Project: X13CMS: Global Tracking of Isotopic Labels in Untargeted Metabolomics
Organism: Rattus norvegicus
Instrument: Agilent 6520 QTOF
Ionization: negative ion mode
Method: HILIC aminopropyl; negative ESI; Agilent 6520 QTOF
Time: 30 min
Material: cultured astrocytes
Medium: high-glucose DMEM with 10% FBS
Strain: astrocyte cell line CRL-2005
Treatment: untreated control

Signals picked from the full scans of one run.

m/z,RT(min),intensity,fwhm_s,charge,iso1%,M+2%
885.444,14.93,3.8e3,12,-,-,-
357.837,14.93,3.8e3,12,-,-,-
297.882,14.93,3.7e3,12,-,-,-
704.495,14.93,3.7e3,10,2,62,-
239.923,14.93,3.4e3,12,-,-,-
645.536,14.93,2.9e3,4,-,-,-
792.938,14.93,2.8e3,11,-,-,-
241.919,14.93,2.8e3,11,-,-,-
531.707,14.93,2.7e3,12,-,-,-
533.705,14.93,2.6e3,11,-,-,-
1135.274,14.93,2.5e3,9,1,95,88
1130.792,14.93,2.5e3,8,2,110,-
1075.328,14.93,2.5e3,8,-,-,-
125.005,14.93,2.4e3,13,-,-,-
736.460,14.94,1.2e4,11,1,52,63
649.522,14.94,1.2e4,12,-,-,-
677.503,14.94,1.0e4,11,-,-,-
734.464,14.94,8.2e3,12,-,-,-
852.380,14.94,7.0e3,12,1,72,100
800.410,14.94,6.8e3,12,-,-,-
708.480,14.94,6.7e3,10,1,73,41
735.462,14.94,6.4e3,11,-,-,-
970.292,14.94,6.3e3,12,1,54,80
823.402,14.94,6.0e3,12,-,-,-
765.442,14.94,5.7e3,8,-,-,-
766.439,14.94,5.6e3,8,1,70,50
968.299,14.94,5.3e3,13,1,71,-
824.405,14.94,5.2e3,11,-,-,-
1030.246,14.94,5.1e3,12,-,-,-
797.428,14.94,4.7e3,11,-,-,-
910.337,14.94,4.7e3,12,-,-,-
1026.256,14.94,4.3e3,12,-,-,-
591.656,14.94,4.3e3,11,-,-,-
740.455,14.94,4.2e3,12,-,-,-
856.373,14.94,4.1e3,12,-,-,-
415.795,14.94,2.9e3,10,-,-,-
848.409,14.94,2.8e3,10,-,-,-
1024.266,14.94,2.6e3,12,-,-,-
73.030,14.96,9.4e3,8,-,-,-
350.801,14.96,8.1e3,5,-,-,-
352.799,14.96,5.8e3,4,-,-,-
348.805,14.96,5.3e3,4,-,-,-
764.439,14.96,5.1e3,8,-,-,-
912.338,14.96,5.0e3,12,-,-,-
1086.223,14.96,4.0e3,5,-,-,-
332.170,14.96,3.8e3,6,-,-,-
914.334,14.96,3.8e3,13,-,-,-
130.987,14.96,3.5e3,7,-,-,-
1145.180,14.96,3.3e3,7,-,-,-
1146.169,14.96,3.3e3,9,-,-,-
818.456,14.96,2.6e3,9,-,-,-
234.885,14.97,1.3e4,6,-,-,-
374.846,14.97,1.2e4,5,-,-,-
232.888,14.97,1.2e4,7,-,-,-
294.840,14.97,1.1e4,6,-,-,-
372.849,14.97,1.0e4,5,-,-,-
274.124,14.97,9.3e3,8,2,25,-
189.970,14.97,8.1e3,8,-,-,-
514.807,14.97,7.5e3,4,-,-,-
490.762,14.97,6.7e3,4,-,-,-
300.876,14.97,6.5e3,4,-,-,-
376.844,14.97,6.0e3,5,-,-,-
176.927,14.97,5.7e3,7,-,-,-
302.872,14.97,5.6e3,5,-,-,-
432.805,14.97,5.4e3,4,-,-,-
492.758,14.97,5.2e3,4,-,-,-
278.828,14.97,4.8e3,4,-,-,-
287.139,14.97,4.2e3,8,-,-,-
236.882,14.97,4.1e3,5,-,-,-
272.117,14.97,4.0e3,8,-,-,-
280.131,14.97,3.9e3,6,-,-,-
79.958,14.97,3.4e3,15,-,-,-
104.953,14.99,1.2e4,6,-,-,-
538.850,14.99,9.7e3,4,-,-,-
174.930,14.99,9.0e3,6,-,-,-
456.849,14.99,8.3e3,4,-,-,-
318.885,14.99,8.1e3,6,-,-,-
324.919,14.99,8.0e3,6,-,-,-
536.854,14.99,7.2e3,5,-,-,-
596.808,14.99,6.5e3,4,-,-,-
656.766,14.99,6.5e3,4,-,-,-
454.850,14.99,6.1e3,4,-,-,-
242.917,14.99,5.7e3,5,-,-,-
259.109,14.99,5.6e3,9,-,-,-
512.810,14.99,5.3e3,4,-,-,-
400.888,14.99,5.2e3,6,-,-,-
540.848,14.99,5.1e3,4,-,-,-
326.915,14.99,5.0e3,6,-,-,-
184.959,14.99,4.5e3,6,-,-,-
458.847,14.99,4.4e3,4,-,-,-
384.874,14.99,4.0e3,4,-,-,-
548.879,14.99,3.9e3,4,-,-,-
244.913,14.99,3.5e3,4,-,-,-
546.882,14.99,3.4e3,4,-,-,-
569.237,14.99,3.0e3,7,-,-,-
172.015,14.99,2.9e3,6,-,-,-
266.117,14.99,2.4e3,7,-,-,-
560.898,15.01,1.4e4,6,-,-,-
44.999,15.01,1.2e4,8,-,-,-
478.896,15.01,1.2e4,6,-,-,-
562.896,15.01,1.2e4,6,-,-,-
239.075,15.01,1.2e4,27,-,-,-
480.893,15.01,1.2e4,6,-,-,-
266.961,15.01,1.1e4,8,-,-,-
406.922,15.01,6.9e3,7,-,-,-
488.924,15.01,6.1e3,5,-,-,-
564.893,15.01,5.1e3,4,-,-,-
408.919,15.01,4.8e3,5,-,-,-
314.126,15.01,4.7e3,8,-,-,-
490.921,15.01,4.1e3,5,-,-,-
482.890,15.01,3.9e3,4,-,-,-
628.884,15.01,3.1e3,4,-,-,-
440.995,15.01,2.7e3,4,-,-,-
642.901,15.02,1.2e4,6,-,-,-
644.899,15.02,1.2e4,7,-,-,-
726.900,15.02,1.0e4,5,-,-,-
724.905,15.02,1.0e4,7,-,-,-
114.055,15.02,9.5e3,27,-,-,-
119.032,15.02,8.4e3,201,-,-,-
196.058,15.02,7.5e3,26,-,-,-
155.028,15.02,6.4e3,7,-,-,-
570.927,15.02,6.2e3,6,-,-,-
652.927,15.02,5.8e3,5,-,-,-
342.930,15.02,5.0e3,8,-,-,-
704.854,15.02,4.7e3,5,-,-,-
654.923,15.02,4.6e3,5,-,-,-
432.963,15.02,4.5e3,6,-,-,-
350.961,15.02,4.4e3,6,-,-,-
646.893,15.02,4.2e3,4,-,-,-
424.932,15.02,4.2e3,7,-,-,-
572.925,15.02,4.1e3,4,-,-,-
116.070,15.02,4.0e3,71,-,-,-
728.897,15.02,4.0e3,4,-,-,-
506.936,15.02,3.9e3,6,-,-,-
378.019,15.02,3.7e3,4,-,-,-
209.003,15.04,1.4e4,8,-,-,-
512.968,15.04,1.4e4,6,-,-,-
430.966,15.04,1.3e4,7,-,-,-
594.971,15.04,1.1e4,7,-,-,-
676.972,15.04,9.9e3,7,-,-,-
808.902,15.04,8.4e3,8,-,-,-
890.907,15.04,5.8e3,7,-,-,-
678.966,15.04,5.1e3,8,-,-,-
514.965,15.04,4.6e3,5,-,-,-
734.929,15.04,3.5e3,5,-,-,-
588.938,15.04,3.3e3,7,-,-,-
402.972,15.04,2.8e3,6,-,-,-
283.978,15.04,2.6e3,4,-,-,-
749.946,15.05,5.7e3,20,-,-,-
758.971,15.05,5.5e3,7,-,-,-
447.983,15.05,3.8e3,34,-,-,-
901.933,15.05,3.6e3,9,-,-,-
320.970,15.05,2.7e3,8,-,-,-
751.947,15.05,2.7e3,8,-,-,-
783.015,15.07,7.0e3,10,-,-,-
611.990,15.07,4.5e3,8,-,-,-
365.980,15.07,3.6e3,68,-,-,-
1052.935,15.07,3.5e3,8,1,92,-
1218.914,15.07,3.4e3,4,-,-,-
833.947,15.07,2.6e3,7,-,-,-
871.956,15.08,4.0e3,14,-,-,-
693.989,15.08,4.0e3,6,-,-,-
790.943,15.08,3.8e3,22,1,77,-
1065.942,15.08,3.7e3,19,-,-,-
982.953,15.08,3.3e3,5,-,-,-
524.067,15.08,3.1e3,21,-,-,-
1135.934,15.08,2.9e3,6,-,-,-
1246.920,15.08,2.8e3,4,-,-,-
954.950,15.10,5.4e3,32,1,56,-
760.966,15.10,5.0e3,41,-,-,-
1229.934,15.10,3.7e3,4,-,-,-
130.082,15.10,3.4e3,24,-,-,-
1106.938,15.10,3.3e3,18,1,98,-
1037.951,15.10,3.3e3,26,-,-,-
1177.916,15.10,2.6e3,5,-,-,-
842.967,15.12,6.1e3,184,-,-,-
953.953,15.12,3.7e3,8,-,-,-
442.065,15.12,3.6e3,23,-,-,-
1188.941,15.12,3.6e3,26,1,78,-
803.967,15.12,3.2e3,18,-,-,-
1299.927,15.12,3.1e3,17,1,114,-
360.063,15.12,3.0e3,22,-,-,-
1363.968,15.12,3.0e3,101,-,-,-
1217.928,15.12,2.9e3,10,-,-,-
1023.959,15.12,2.6e3,9,-,-,-
212.068,15.12,2.5e3,7,-,-,-
915.949,15.12,2.5e3,6,-,-,-
1076.955,15.13,7.1e3,187,1,86,-
883.975,15.13,6.2e3,179,-,-,-
843.965,15.13,6.2e3,189,-,-,-
1035.959,15.13,3.8e3,178,-,-,-
1117.957,15.13,3.6e3,10,-,-,-
1024.939,15.13,3.5e3,17,1,81,-
1147.947,15.13,3.4e3,24,-,-,-
1446.938,15.13,2.9e3,7,1,82,-
873.946,15.13,2.7e3,10,-,-,-
997.956,15.13,2.6e3,8,-,-,-
1476.932,15.13,2.6e3,4,-,-,-
1228.947,15.13,2.4e3,8,-,-,-
884.968,15.15,7.6e3,180,1,49,-
1036.950,15.15,5.0e3,183,-,-,-
1118.951,15.15,4.8e3,169,1,63,-
953.967,15.15,3.7e3,35,-,-,-
606.070,15.15,3.3e3,27,-,-,-
1201.957,15.15,3.3e3,159,-,-,-
1078.458,15.15,3.1e3,22,-,-,-
688.071,15.15,3.1e3,27,-,-,-
307.106,15.15,3.0e3,25,-,-,-
1187.954,15.15,3.0e3,19,-,-,-
1393.954,15.15,3.0e3,42,-,-,-
963.006,15.15,2.6e3,5,-,-,-
1241.457,15.15,2.6e3,8,-,-,-
1283.464,15.15,2.5e3,8,-,-,-
1339.937,15.15,2.5e3,5,-,-,-
1463.927,15.15,2.4e3,9,-,-,-
1047.978,15.16,6.0e3,164,-,-,-
1088.974,15.16,5.7e3,144,-,-,-
1159.953,15.16,5.6e3,175,1,83,-
926.971,15.16,3.8e3,165,-,-,-
1311.957,15.16,3.6e3,109,1,95,-
1171.481,15.16,3.3e3,73,-,-,-
775.996,15.16,3.0e3,8,-,-,-
1242.444,15.16,2.9e3,10,-,-,-
1475.949,15.16,2.9e3,41,-,-,-
996.455,15.16,2.7e3,13,-,-,-
1434.948,15.16,2.7e3,30,-,-,-
1381.932,15.16,2.6e3,13,-,-,-
1240.959,15.18,4.9e3,160,-,-,-
1282.954,15.18,4.2e3,159,-,-,-
61.020,15.18,3.6e3,243,-,-,-
1172.963,15.18,3.0e3,8,-,-,-
245.096,15.18,2.8e3,24,-,-,-
1428.958,15.18,2.8e3,5,-,-,-
1353.945,15.18,2.8e3,21,1,94,-
1214.958,15.18,2.5e3,7,-,-,-
1007.970,15.19,6.9e3,165,-,-,-
1049.982,15.19,4.4e3,131,-,-,-
612.000,15.19,4.0e3,5,-,-,-
1405.958,15.19,4.0e3,132,-,-,-
773.486,15.19,3.4e3,165,-,-,-
770.072,15.19,3.1e3,24,-,-,-
803.467,15.19,2.6e3,8,-,-,-
1498.951,15.19,2.5e3,12,-,-,-
925.968,15.21,6.5e3,176,-,-,-
924.970,15.21,6.4e3,170,-,-,-
1323.953,15.21,4.9e3,160,-,-,-
966.473,15.21,3.8e3,163,2,180,-
1270.949,15.21,3.7e3,60,1,85,-
1184.477,15.21,2.9e3,5,-,-,-
1201.465,15.21,2.8e3,134,-,-,-
1248.981,15.21,2.7e3,5,-,-,-
1464.938,15.21,2.7e3,14,-,-,-
702.992,15.21,2.6e3,9,-,-,-
773.990,15.22,1.1e4,183,-,-,-
693.995,15.22,4.5e3,8,-,-,-
1089.479,15.22,3.5e3,93,2,186,-
884.473,15.22,3.4e3,41,-,-,-
1352.943,15.22,3.3e3,26,-,-,-
1277.525,15.22,3.0e3,8,-,-,-
871.968,15.22,3.0e3,22,-,-,-
862.001,15.22,2.8e3,5,-,-,-
1510.959,15.22,2.5e3,8,-,-,-
1253.972,15.24,5.8e3,147,-,-,-
1241.957,15.24,5.7e3,147,1,84,-
1130.477,15.24,3.3e3,82,-,-,-
776.009,15.24,3.0e3,7,-,-,-
1351.965,15.24,2.9e3,44,-,-,-
843.472,15.24,2.6e3,27,-,-,-
1371.976,15.24,2.5e3,7,-,-,-
938.990,15.26,8.8e3,184,-,-,-
1200.954,15.26,4.5e3,156,-,-,-
1131.980,15.26,3.7e3,152,-,-,-
1119.457,15.26,2.8e3,16,-,-,-
1486.960,15.26,2.6e3,14,-,-,-
1342.946,15.26,2.5e3,13,-,-,-
591.024,15.26,2.5e3,30,-,-,-
895.988,15.27,9.9e3,153,-,-,-
814.985,15.27,6.9e3,166,-,-,-
937.492,15.27,5.8e3,128,-,-,-
1171.973,15.27,5.8e3,155,-,-,-
1158.958,15.27,5.7e3,165,-,-,-
1170.972,15.27,5.0e3,147,-,-,-
529.986,15.27,4.4e3,28,-,-,-
1008.974,15.27,3.9e3,158,-,-,-
1406.964,15.27,3.9e3,98,-,-,-
1366.957,15.27,2.6e3,10,-,-,-
1160.454,15.27,2.6e3,10,-,-,-
1045.005,15.27,2.6e3,8,-,-,-
965.977,15.29,6.5e3,165,-,-,-
1324.956,15.29,3.9e3,161,-,-,-
1281.964,15.29,3.8e3,150,-,-,-
1446.960,15.29,3.2e3,103,-,-,-
1257.973,15.29,2.9e3,41,-,-,-
910.012,15.29,2.6e3,9,-,-,-
1059.992,15.30,9.2e3,127,-,-,-
1060.495,15.30,5.5e3,106,-,-,-
1129.979,15.30,5.4e3,145,1,108,-
1283.958,15.30,3.3e3,145,-,-,-
972.992,15.30,3.0e3,11,-,-,-
1289.536,15.30,2.9e3,8,-,-,-
1339.975,15.30,2.8e3,51,-,-,-
288.012,15.30,2.5e3,10,-,-,-
1048.475,15.32,3.6e3,159,2,187,-
1440.986,15.32,3.5e3,26,-,-,-
1265.492,15.32,3.5e3,53,-,-,-
1487.961,15.32,3.3e3,109,1,92,-
1476.967,15.32,3.0e3,38,-,-,-
1495.964,15.32,2.4e3,7,-,-,-
1528.952,15.32,2.4e3,18,-,-,-
738.993,15.33,1.4e4,194,-,-,-
868.009,15.33,7.5e3,122,-,-,-
855.489,15.33,5.2e3,164,-,-,-
1252.971,15.33,4.5e3,142,-,-,-
694.020,15.33,4.2e3,7,-,-,-
1199.971,15.33,3.7e3,100,-,-,-
1253.482,15.33,3.2e3,66,-,-,-
1499.969,15.33,3.1e3,85,-,-,-
1167.001,15.33,3.0e3,15,-,-,-
1452.991,15.33,2.8e3,10,-,-,-
79.957,15.33,2.8e3,11,-,-,-
745.010,15.33,2.8e3,15,-,-,-
1399.981,15.33,2.6e3,10,-,-,-
785.004,15.35,9.0e3,129,-,-,-
1224.988,15.35,5.5e3,127,-,-,-
1142.496,15.35,4.3e3,114,-,-,-
1090.978,15.35,3.9e3,128,-,-,-
1166.523,15.35,3.3e3,13,-,-,-
1382.977,15.35,2.7e3,70,-,-,-
60.018,15.37,1.1e4,243,-,-,-
1006.972,15.37,6.6e3,155,-,-,-
896.492,15.37,5.5e3,138,-,-,-
1211.979,15.37,5.3e3,141,-,-,-
1510.986,15.37,3.0e3,54,-,-,-
940.000,15.37,2.9e3,20,-,-,-
1237.540,15.37,2.8e3,9,-,-,-
1271.957,15.37,2.7e3,22,-,-,-
554.035,15.37,2.6e3,11,-,-,-
1570.954,15.37,2.4e3,11,-,-,-
1182.995,15.38,1.0e4,132,-,-,-
1019.494,15.38,5.8e3,114,-,-,-
797.516,15.38,4.2e3,34,-,-,-
979.999,15.38,3.8e3,92,-,-,-
903.996,15.38,3.8e3,154,-,-,-
1387.984,15.38,3.5e3,30,-,-,-
1334.971,15.38,3.5e3,131,-,-,-
1364.954,15.38,3.3e3,149,1,83,-
1272.979,15.38,2.7e3,11,-,-,-
1258.961,15.38,2.5e3,8,1,101,-
813.987,15.40,7.9e3,170,2,55,-
1060.991,15.40,7.7e3,131,-,-,-
978.493,15.40,5.7e3,140,2,149,-
1322.966,15.40,3.9e3,100,-,-,-
1399.994,15.40,3.1e3,94,-,-,-
1242.447,15.40,2.9e3,18,-,-,-
1433.960,15.40,2.9e3,26,-,-,-
1307.506,15.40,2.6e3,12,-,-,-
1449.973,15.40,2.5e3,5,-,-,-
908.512,15.41,7.4e3,111,2,107,-
225.024,15.41,4.9e3,217,-,-,-
1183.496,15.41,4.4e3,90,-,-,-
785.505,15.41,4.1e3,135,-,-,-
808.994,15.41,3.5e3,8,-,-,-
858.019,15.41,3.4e3,7,-,-,-
1007.475,15.41,3.3e3,159,-,-,-
992.012,15.41,2.8e3,21,-,-,-
1459.975,15.41,2.8e3,74,-,-,-
1378.977,15.41,2.6e3,48,-,-,-
1304.967,15.41,2.5e3,12,-,-,-
949.512,15.43,7.2e3,107,-,-,-
1141.991,15.43,6.7e3,130,-,-,-
1172.978,15.43,3.7e3,138,-,-,-
1283.462,15.43,2.7e3,35,-,-,-
1066.994,15.44,7.7e3,163,-,-,-
1032.010,15.44,7.6e3,100,-,-,-
1230.972,15.44,4.6e3,156,-,-,-
1371.010,15.44,3.9e3,58,-,-,-
1359.988,15.44,3.7e3,93,-,-,-
1207.535,15.44,3.5e3,31,-,-,-
1448.968,15.44,2.8e3,26,-,-,-
1294.469,15.44,2.7e3,28,2,186,-
1320.322,15.44,2.5e3,8,-,-,-
1210.993,15.44,2.5e3,15,-,-,-
867.009,15.46,1.4e4,114,2,52,-
1207.027,15.46,8.7e3,93,-,-,-
1183.993,15.46,8.0e3,121,-,-,-
1043.531,15.46,6.7e3,89,-,-,-
1212.974,15.46,5.2e3,140,-,-,-
1101.495,15.46,4.9e3,124,-,-,-
891.001,15.46,4.0e3,92,-,-,-
1417.967,15.46,3.7e3,144,1,74,-
1318.996,15.46,3.7e3,96,1,75,-
1117.962,15.46,3.2e3,144,-,-,-
1238.001,15.46,3.1e3,80,-,-,-
1445.969,15.46,2.8e3,73,-,-,-
1421.971,15.46,2.7e3,30,-,-,-
1515.958,15.46,2.6e3,20,-,-,-
908.017,15.47,1.4e4,113,-,-,-
1019.992,15.47,1.1e4,143,1,66,-
984.996,15.47,9.6e3,167,-,-,-
977.991,15.47,9.2e3,142,-,-,-
